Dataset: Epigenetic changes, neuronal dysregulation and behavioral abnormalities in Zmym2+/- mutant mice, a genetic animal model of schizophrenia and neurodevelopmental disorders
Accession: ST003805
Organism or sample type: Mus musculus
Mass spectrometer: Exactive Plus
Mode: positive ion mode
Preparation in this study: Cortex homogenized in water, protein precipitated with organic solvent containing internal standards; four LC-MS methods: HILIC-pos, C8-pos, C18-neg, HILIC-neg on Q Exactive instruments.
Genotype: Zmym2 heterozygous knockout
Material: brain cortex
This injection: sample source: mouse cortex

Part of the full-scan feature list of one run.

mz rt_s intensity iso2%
830.568 525 3.4e6 -
748.528 525 1.6e6 -
841.528 525 8.1e5 -
756.551 525 3.0e7 -
785.588 525 1.9e7 6
718.575 525 2.3e6 -
824.539 525 9.4e5 -
742.536 526 2.4e6 -
757.055 526 1.9e6 -
788.520 526 8.7e5 -
808.585 526 1.0e8 15
745.558 526 4.1e6 -
734.678 526 1.9e6 -
753.539 526 1.1e6 -
747.062 526 8.8e5 -
766.538 526 1.7e7 14
739.583 526 8.1e5 -
735.520 527 3.5e6 -
734.570 528 1.5e9 11
792.623 528 1.8e6 -
674.512 528 8.0e5 -
692.522 528 9.0e5 -
858.527 529 3.1e6 19
778.536 529 1.6e6 -
816.555 529 1.1e6 -
651.534 529 9.2e5 -
820.584 529 2.5e6 -
836.544 530 6.3e7 15
904.592 530 9.6e6 -
788.544 530 4.0e6 -
858.601 530 3.1e6 21
627.535 530 6.6e6 13
887.565 530 3.5e6 -
905.595 530 5.1e6 9
753.588 531 3.7e6 -
731.607 531 4.2e8 12
909.548 531 1.2e6 -
732.665 531 9.4e5 -
772.586 531 2.6e6 -
732.543 531 1.2e6 -
790.575 532 3.4e6 -
773.588 532 1.4e6 -
748.528 533 1.1e8 14
796.585 533 6.9e6 18
792.590 533 4.7e6 17
770.510 533 3.6e6 -
834.601 533 7.1e6 15
754.537 533 1.1e6 -
812.543 534 3.6e6 -
818.638 534 1.8e6 -
813.549 535 1.8e6 -
780.060 535 1.1e6 -
624.628 535 8.0e5 -
783.067 535 1.1e6 -
220.161 535 9.9e5 -
867.546 535 9.1e5 -
760.586 536 1.5e9 12
719.542 536 5.5e6 -
761.701 536 8.8e5 -
772.078 536 2.6e6 -
700.529 536 1.3e6 -
766.574 536 1.8e6 -
399.770 536 8.3e5 -
718.539 537 1.4e7 -
724.528 537 2.4e7 13
761.647 537 2.5e6 -
771.574 537 2.7e6 -
746.512 537 9.2e5 -
768.589 538 5.8e6 12
782.567 538 2.0e7 -
548.541 538 1.7e7 10
768.553 538 6.0e6 -
566.551 539 4.3e7 8
810.601 539 4.2e7 15
744.590 539 9.1e5 -
774.543 539 3.3e7 17
796.524 539 2.3e6 -
798.541 539 1.3e6 -
770.562 539 9.8e5 -
588.533 539 3.8e6 12
818.606 540 1.7e6 15
832.585 540 1.3e6 -
779.564 540 1.4e6 -
610.185 540 5.3e6 42
757.623 541 1.3e6 -
748.586 541 2.5e7 12
733.622 541 8.4e6 12
777.647 541 8.0e5 -
814.535 541 7.1e6 16
856.583 541 3.2e6 15
773.634 542 1.3e6 -
754.620 542 9.1e5 -
834.601 543 2.4e8 16
792.554 543 2.2e8 14
772.630 543 2.5e6 -
651.534 543 1.1e6 -
750.544 543 1.6e7 -
658.541 544 1.6e6 -
786.602 544 2.7e8 14
751.547 544 7.4e6 8
